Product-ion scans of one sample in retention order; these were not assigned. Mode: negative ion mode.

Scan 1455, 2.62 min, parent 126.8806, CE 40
strong (>30%): 82.9896
medium (5-30%): 126.8807 98.9850 83.0504 80.9940
weak (<5%): 84.9853

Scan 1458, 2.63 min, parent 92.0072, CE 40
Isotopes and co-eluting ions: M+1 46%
strong (>30%): 89.8718 65.3459 54.8936

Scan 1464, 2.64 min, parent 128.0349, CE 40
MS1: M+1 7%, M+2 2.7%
strong (>30%): 84.9852 82.9895
medium (5-30%): 128.0351 83.0503 61.9880
weak (<5%): 116.9471 98.9851

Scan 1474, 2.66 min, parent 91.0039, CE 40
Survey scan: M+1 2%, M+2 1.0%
strong (>30%): 89.0246
medium (5-30%): 88.9882 60.9928
weak (<5%): 64.0890

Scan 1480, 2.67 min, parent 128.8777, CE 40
strong (>30%): 84.9852 61.9880
medium (5-30%): 128.8778 126.9046 82.9895
weak (<5%): 126.9789 126.8806 116.9472 98.9849 83.0504

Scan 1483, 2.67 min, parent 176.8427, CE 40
strong (>30%): 146.9608 118.9659
weak (<5%): 176.8427 147.9646 134.8750

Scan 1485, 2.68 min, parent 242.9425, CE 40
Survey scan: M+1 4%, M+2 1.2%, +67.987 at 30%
strong (>30%): 146.9608
medium (5-30%): 174.9556 118.9659
weak (<5%): 189.0076 147.9645 78.9590

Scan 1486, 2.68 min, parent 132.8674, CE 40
strong (>30%): 132.8675
weak (<5%): 115.9206 107.0366 102.9895 87.0456

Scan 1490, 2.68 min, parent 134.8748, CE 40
strong (>30%): 132.8676
medium (5-30%): 92.9204
weak (<5%): 92.0259 87.0090

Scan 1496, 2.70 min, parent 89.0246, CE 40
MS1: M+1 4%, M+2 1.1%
strong (>30%): 89.0246 60.9928
weak (<5%): 71.0138 59.0134

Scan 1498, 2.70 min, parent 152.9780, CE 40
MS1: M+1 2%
strong (>30%): 110.9844 108.9887
medium (5-30%): 66.9943 64.9986
weak (<5%): 152.9781

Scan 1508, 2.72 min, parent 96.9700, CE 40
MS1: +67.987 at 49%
strong (>30%): 78.9591
medium (5-30%): 96.9699

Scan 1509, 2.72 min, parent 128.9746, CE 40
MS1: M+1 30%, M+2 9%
strong (>30%): 84.9853 61.9880
medium (5-30%): 128.9747 126.9046 82.9896
weak (<5%): 126.8807 116.9472 98.9850 85.0297 83.0505

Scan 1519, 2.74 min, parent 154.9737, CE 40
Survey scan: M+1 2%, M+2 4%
strong (>30%): 110.9844
medium (5-30%): 154.9738 108.9887 66.9943
weak (<5%): 89.0246 64.9986

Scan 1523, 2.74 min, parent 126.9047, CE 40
strong (>30%): 126.9047 82.9895
medium (5-30%): 84.9853 83.0504
weak (<5%): 98.9847 80.9940

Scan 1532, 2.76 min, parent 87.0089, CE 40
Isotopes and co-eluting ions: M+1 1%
strong (>30%): 87.0089 60.9928
medium (5-30%): 85.0293 84.9854 68.9470 56.0875

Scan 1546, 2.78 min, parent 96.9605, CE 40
strong (>30%): 96.9605 78.9591

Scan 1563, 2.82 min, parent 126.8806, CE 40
strong (>30%): 126.8808 82.9895
medium (5-30%): 98.9848 84.9853 83.0504 80.9941

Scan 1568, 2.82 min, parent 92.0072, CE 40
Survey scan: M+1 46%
strong (>30%): 81.6516 52.0847 52.0332

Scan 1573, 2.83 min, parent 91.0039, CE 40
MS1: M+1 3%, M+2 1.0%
strong (>30%): 89.0247
medium (5-30%): 88.9884 85.5252 60.9930 53.2395

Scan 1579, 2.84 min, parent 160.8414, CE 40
strong (>30%): 160.8416 132.9803 131.9841 130.9834 102.9891 86.9940
medium (5-30%): 158.8906 116.9862 114.9885 104.9864 103.9899 103.9205 97.0664 70.9988 61.9882 59.0136
weak (<5%): 118.0299 114.9383 99.9263 87.9256 78.9590 57.0343

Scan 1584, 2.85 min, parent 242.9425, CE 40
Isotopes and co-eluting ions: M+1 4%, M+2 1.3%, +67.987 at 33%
strong (>30%): 146.9608
medium (5-30%): 174.9555 118.9659
weak (<5%): 147.9641 78.9591

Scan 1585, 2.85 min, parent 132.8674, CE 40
strong (>30%): 132.8675
weak (<5%): 115.9207

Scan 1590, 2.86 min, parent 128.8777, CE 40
strong (>30%): 84.9853 61.9881
medium (5-30%): 128.8778 126.9048 82.9896
weak (<5%): 126.9789 126.8808 116.9472 98.9848 83.0505

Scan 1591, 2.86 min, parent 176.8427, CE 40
strong (>30%): 146.9608 118.9659
medium (5-30%): 147.9640
weak (<5%): 176.8423 134.8746 133.9530

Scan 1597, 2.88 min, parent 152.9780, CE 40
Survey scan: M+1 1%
strong (>30%): 110.9844 108.9887
medium (5-30%): 66.9943 64.9986
weak (<5%): 152.9781

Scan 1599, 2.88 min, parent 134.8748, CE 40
strong (>30%): 132.8675
medium (5-30%): 92.9204
weak (<5%): 92.0505 87.0091

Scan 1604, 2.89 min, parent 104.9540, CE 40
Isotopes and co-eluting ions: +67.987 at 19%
strong (>30%): 103.0405 102.9761 87.9255 57.0342
medium (5-30%): 56.9574

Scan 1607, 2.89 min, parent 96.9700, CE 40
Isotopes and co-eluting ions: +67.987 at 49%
strong (>30%): 78.9591
medium (5-30%): 96.9700

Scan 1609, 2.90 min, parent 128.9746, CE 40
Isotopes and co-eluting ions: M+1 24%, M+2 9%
strong (>30%): 84.9853
medium (5-30%): 128.9748 126.9047 82.9895 61.9881
weak (<5%): 126.9787 126.8807 116.9473 85.0296

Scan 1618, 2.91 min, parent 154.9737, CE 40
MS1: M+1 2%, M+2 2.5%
strong (>30%): 110.9844
medium (5-30%): 154.9737 108.9888 66.9943
weak (<5%): 64.9986

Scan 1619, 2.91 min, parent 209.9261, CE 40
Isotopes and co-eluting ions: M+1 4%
strong (>30%): 143.0143 142.0109 120.9391 87.9255
medium (5-30%): 167.0119 166.0093 164.9285 141.0075 140.0040 125.9418 123.9461 122.9189 119.9147 108.9395 107.9318 106.9239 105.9360 104.9279 103.9206
weak (<5%): 116.8973 90.9291 78.9592

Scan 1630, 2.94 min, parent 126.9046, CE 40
strong (>30%): 126.9047 82.9896
medium (5-30%): 84.9852 83.0503
weak (<5%): 125.0247 98.9849 85.0295

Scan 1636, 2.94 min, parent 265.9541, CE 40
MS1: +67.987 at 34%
strong (>30%): 121.0324 76.0395
medium (5-30%): 176.9672 175.9637 120.0291 103.9206 87.9255 75.0362
weak (<5%): 220.9564 162.8931 139.0007 103.0228 78.9593

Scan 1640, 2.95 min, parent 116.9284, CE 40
strong (>30%): 73.0294
medium (5-30%): 116.9284 99.0093 74.0327
weak (<5%): 100.0127

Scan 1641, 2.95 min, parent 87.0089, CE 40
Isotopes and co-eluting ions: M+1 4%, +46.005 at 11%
strong (>30%): 87.0090 60.9928
medium (5-30%): 69.9931 57.0530 50.8967

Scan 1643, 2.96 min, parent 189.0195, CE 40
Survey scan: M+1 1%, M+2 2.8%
strong (>30%): 121.0324 120.0290 102.9491 76.0395
medium (5-30%): 119.0257 103.9206 103.0225 100.9538 87.9255 75.0361
weak (<5%): 161.0122 146.9381 104.9281 102.0564 102.0190 74.0328

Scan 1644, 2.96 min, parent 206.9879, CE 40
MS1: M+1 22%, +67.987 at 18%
strong (>30%): 139.0009
medium (5-30%): 176.9898 164.0018 162.9987 141.0075 140.0042 104.9281 103.9206 87.9255
weak (<5%): 206.9874 204.9847 175.9862 165.0050 162.9239 123.9461 121.0322 118.9433 105.9362 76.0396

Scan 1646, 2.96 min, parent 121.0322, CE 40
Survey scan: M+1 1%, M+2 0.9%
strong (>30%): 76.0395
medium (5-30%): 121.0324 103.0225 75.0361
weak (<5%): 102.0192 74.0327

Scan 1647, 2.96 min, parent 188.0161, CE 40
strong (>30%): 121.0324 120.0290 76.0395
medium (5-30%): 119.0256 118.0225 103.0225 75.0361 74.0327
weak (<5%): 161.0120 102.0563 102.0193 100.9537 73.0293

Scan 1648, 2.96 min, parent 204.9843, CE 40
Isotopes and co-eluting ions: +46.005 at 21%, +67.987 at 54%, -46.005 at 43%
strong (>30%): 176.9896 175.9864 139.0009
medium (5-30%): 204.9842 174.9827 162.9987 158.9507 121.0324
weak (<5%): 178.0024 162.9251 120.0290 118.9932 100.9805 90.9718 76.0395 61.9880

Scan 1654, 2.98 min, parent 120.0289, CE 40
strong (>30%): 76.0395 75.0362
medium (5-30%): 120.0290 103.0225 74.0328
weak (<5%): 102.0190 73.0294

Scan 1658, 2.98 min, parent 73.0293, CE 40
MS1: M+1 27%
strong (>30%): 73.0294
medium (5-30%): 71.0137
weak (<5%): 56.0129

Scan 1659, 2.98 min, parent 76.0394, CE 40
strong (>30%): 76.0395
medium (5-30%): 74.0326 74.0239
weak (<5%): 72.9930

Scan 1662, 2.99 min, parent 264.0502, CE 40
strong (>30%): 121.0324 120.0290 76.0395
medium (5-30%): 220.9559 176.9671 175.9641 119.0257 103.9206 103.0226 96.9701 87.9256 78.9590 75.0362
weak (<5%): 219.9536 174.9603 173.9571 172.9538 162.8923 152.9039 139.0008 126.9047 118.0224

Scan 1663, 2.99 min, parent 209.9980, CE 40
strong (>30%): 143.0142 142.0109
medium (5-30%): 167.0122 166.0087 141.0076 140.0043 120.9390 107.9319 106.9239 103.9206 87.9255
weak (<5%): 164.9290 125.9419 123.9461 122.9186 119.9150 108.9391 105.9361 104.9282 90.9289 86.9703 78.9590

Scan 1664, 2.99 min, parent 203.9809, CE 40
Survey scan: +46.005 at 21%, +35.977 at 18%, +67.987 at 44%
strong (>30%): 176.9895 175.9862
medium (5-30%): 203.9809 174.9830 173.9797 158.9506 157.8626 116.9472 90.9717
weak (<5%): 178.0022 176.9676 161.0035 147.9913 147.9643 121.0324 120.0290 101.9254 99.9263 61.9882

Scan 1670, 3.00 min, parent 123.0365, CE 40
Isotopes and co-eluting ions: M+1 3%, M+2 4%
strong (>30%): 76.0395
medium (5-30%): 121.0325 103.0225

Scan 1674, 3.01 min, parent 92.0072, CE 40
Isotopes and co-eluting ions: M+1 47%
strong (>30%): 78.6873 75.5901

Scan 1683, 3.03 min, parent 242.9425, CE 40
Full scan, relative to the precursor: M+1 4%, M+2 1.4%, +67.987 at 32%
strong (>30%): 146.9608
medium (5-30%): 174.9555 118.9660
weak (<5%): 147.9642 78.9590

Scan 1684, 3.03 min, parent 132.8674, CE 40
strong (>30%): 132.8675
weak (<5%): 131.0708 115.9208 102.9891 96.9703 87.0452 71.0136

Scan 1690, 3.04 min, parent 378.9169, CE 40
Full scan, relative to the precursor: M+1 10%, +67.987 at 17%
strong (>30%): 174.9556 146.9608
weak (<5%): 175.9592 136.9091 96.9698

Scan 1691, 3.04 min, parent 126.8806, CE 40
strong (>30%): 82.9896
medium (5-30%): 126.8807 98.9850 83.0503 80.9939
weak (<5%): 84.9855

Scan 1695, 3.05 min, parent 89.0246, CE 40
strong (>30%): 89.0247 60.9928
weak (<5%): 87.0093 76.8897 71.0138

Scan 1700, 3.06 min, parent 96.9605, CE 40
strong (>30%): 96.9605 78.9591

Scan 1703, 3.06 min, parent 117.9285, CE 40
strong (>30%): 117.9285 99.9263 73.0294
medium (5-30%): 99.0092 75.0362 74.0328
weak (<5%): 115.9207 100.9263 59.0137

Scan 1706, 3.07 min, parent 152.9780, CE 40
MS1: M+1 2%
strong (>30%): 110.9844 108.9887
medium (5-30%): 66.9943 64.9986
weak (<5%): 152.9778

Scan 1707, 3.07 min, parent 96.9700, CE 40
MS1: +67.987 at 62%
strong (>30%): 78.9591
medium (5-30%): 96.9700

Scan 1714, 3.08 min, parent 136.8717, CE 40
strong (>30%): 93.0462
medium (5-30%): 94.0492
weak (<5%): 134.8651 92.9204

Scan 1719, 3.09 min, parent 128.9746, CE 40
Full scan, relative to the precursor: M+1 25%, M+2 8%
strong (>30%): 84.9853 61.9880
medium (5-30%): 128.9747 126.9047 82.9895
weak (<5%): 126.9789 126.8808 116.9471 98.9851 83.0505

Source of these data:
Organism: Caenorhabditis elegans
Sample: fraction: 4-4.5 min; method: negative mode; treatment: heat shock; fractionation: fraction 4-4.5 min
Title: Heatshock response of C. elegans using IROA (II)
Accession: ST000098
